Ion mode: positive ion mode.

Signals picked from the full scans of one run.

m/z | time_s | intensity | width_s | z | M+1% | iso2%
672.424 | 840 | 2.2e1 | 7 | - | - | -
113.015 | 840 | 3.6e1 | 20 | - | - | -
145.956 | 840 | 2.5e1 | 18 | - | - | -
618.434 | 841 | 2.4e1 | 3 | - | - | -
143.960 | 842 | 6.1e1 | 16 | - | - | -
355.283 | 843 | 4.6e1 | 8 | 1 | 31 | -
186.980 | 843 | 3.3e1 | 4 | - | - | -
263.239 | 844 | 8.6e1 | 5 | - | - | -
182.963 | 844 | 3.3e1 | 12 | - | - | -
140.997 | 844 | 3.7e1 | 16 | - | - | -
245.225 | 844 | 2.7e1 | 5 | - | - | -
243.883 | 845 | 3.9e1 | 12 | - | - | -
264.244 | 845 | 2.3e1 | 5 | - | - | -
115.966 | 847 | 3.0e1 | 35 | - | - | -
332.144 | 848 | 4.2e1 | 5 | - | - | -
375.305 | 848 | 3.3e1 | 5 | - | - | -
457.229 | 848 | 2.9e1 | 7 | - | - | -
223.989 | 848 | 2.1e1 | 5 | - | - | -
100.011 | 848 | 2.1e1 | 24 | - | - | -
333.155 | 848 | 6.7e1 | 5 | - | - | -
109.102 | 848 | 2.2e1 | 7 | - | - | -
610.364 | 849 | 4.9e1 | 6 | - | - | -
235.170 | 849 | 2.8e1 | 4 | - | - | -
223.168 | 849 | 2.3e1 | 5 | - | - | -
491.180 | 849 | 2.1e1 | 3 | - | - | -
539.194 | 850 | 4.2e1 | 4 | 1 | 28 | -
339.149 | 850 | 3.2e1 | 5 | - | - | -
140.992 | 850 | 3.0e1 | 4 | - | - | -
309.100 | 850 | 2.8e1 | 6 | - | - | -
243.213 | 850 | 2.7e1 | 3 | - | - | -
261.223 | 850 | 6.0e1 | 7 | - | - | -
1046.613 | 851 | 8.1e1 | 5 | 1 | 90 | -
749.424 | 852 | 6.8e1 | 9 | - | - | -
867.322 | 852 | 5.8e1 | 6 | - | - | -
625.825 | 852 | 5.0e1 | 3 | - | - | -
533.041 | 852 | 2.7e1 | 3 | - | - | -
386.189 | 852 | 4.9e1 | 5 | - | - | -
869.307 | 852 | 4.4e1 | 4 | - | - | -
692.415 | 852 | 2.2e1 | 5 | - | - | -
714.475 | 853 | 6.5e1 | 7 | - | - | -
764.383 | 853 | 6.3e1 | 4 | - | - | -
273.082 | 853 | 6.2e1 | 7 | - | - | -
253.179 | 853 | 3.9e1 | 6 | - | - | -
383.194 | 853 | 3.1e1 | 7 | - | - | -
801.428 | 853 | 2.5e1 | 4 | - | - | -
539.195 | 853 | 5.5e1 | 3 | - | - | -
505.356 | 853 | 3.6e1 | 5 | - | - | -
725.407 | 853 | 3.4e1 | 6 | - | - | -
587.345 | 853 | 3.1e1 | 5 | - | - | -
649.404 | 854 | 7.1e1 | 8 | 1 | 48 | 27
765.394 | 854 | 6.0e1 | 10 | 1 | 59 | -
668.397 | 854 | 3.9e1 | 4 | - | - | -
1422.935 | 854 | 2.9e1 | 6 | - | - | -
718.415 | 854 | 2.5e1 | 7 | - | - | -
799.526 | 854 | 2.0e1 | 3 | - | - | -
701.371 | 854 | 4.4e1 | 5 | - | - | -
661.343 | 854 | 3.9e1 | 5 | - | - | -
798.539 | 854 | 3.4e1 | 8 | - | - | -
1438.950 | 854 | 3.0e1 | 4 | - | - | -
1097.643 | 854 | 2.8e1 | 5 | - | - | -
407.273 | 854 | 2.5e1 | 6 | - | - | -
1577.763 | 854 | 2.1e1 | 5 | - | - | -
806.384 | 855 | 8.6e1 | 8 | 1 | 46 | -
738.419 | 855 | 8.3e1 | 8 | 2 | 75 | -
336.259 | 855 | 8.2e1 | 5 | - | - | -
731.476 | 855 | 5.4e1 | 4 | - | - | -
534.418 | 855 | 4.8e1 | 6 | - | - | -
742.926 | 855 | 4.3e1 | 6 | - | - | -
867.308 | 855 | 4.3e1 | 4 | - | - | -
1450.382 | 855 | 3.8e1 | 5 | 1 | 105 | -
417.250 | 855 | 3.4e1 | 6 | - | - | -
1451.893 | 855 | 3.1e1 | 4 | - | - | -
754.504 | 855 | 3.1e1 | 10 | - | - | -
1215.702 | 855 | 3.0e1 | 3 | 1 | 83 | -
489.360 | 855 | 2.6e1 | 6 | - | - | -
1097.669 | 855 | 2.6e1 | 6 | - | - | -
571.461 | 855 | 2.5e1 | 3 | - | - | -
386.700 | 855 | 2.4e1 | 6 | - | - | -
1193.747 | 855 | 7.4e1 | 4 | 1 | 78 | 40
513.390 | 855 | 6.1e1 | 8 | - | - | -
833.312 | 855 | 4.7e1 | 7 | - | - | -
831.292 | 855 | 4.6e1 | 9 | 1 | 55 | -
1421.935 | 855 | 2.8e1 | 4 | - | - | -
1093.654 | 855 | 2.4e1 | 4 | - | - | -
552.434 | 855 | 2.2e1 | 5 | - | - | -
1253.653 | 855 | 2.1e1 | 7 | - | - | -
1193.724 | 856 | 7.8e1 | 4 | 1 | 74 | -
1249.649 | 856 | 6.8e1 | 9 | - | - | -
1251.655 | 856 | 5.2e1 | 7 | - | - | -
1477.855 | 856 | 3.4e1 | 6 | 1 | 97 | -
254.086 | 856 | 3.4e1 | 5 | - | - | -
507.166 | 856 | 2.4e1 | 4 | - | - | -
868.314 | 856 | 3.2e1 | 7 | - | - | -
751.438 | 856 | 3.0e1 | 3 | - | - | -
849.300 | 856 | 2.7e1 | 5 | - | - | -
814.397 | 857 | 8.2e1 | 8 | - | - | -
269.177 | 857 | 3.5e1 | 10 | - | - | -
312.263 | 857 | 2.9e1 | 6 | - | - | -
869.305 | 857 | 2.8e1 | 5 | - | - | -
660.462 | 857 | 2.7e1 | 4 | - | - | -
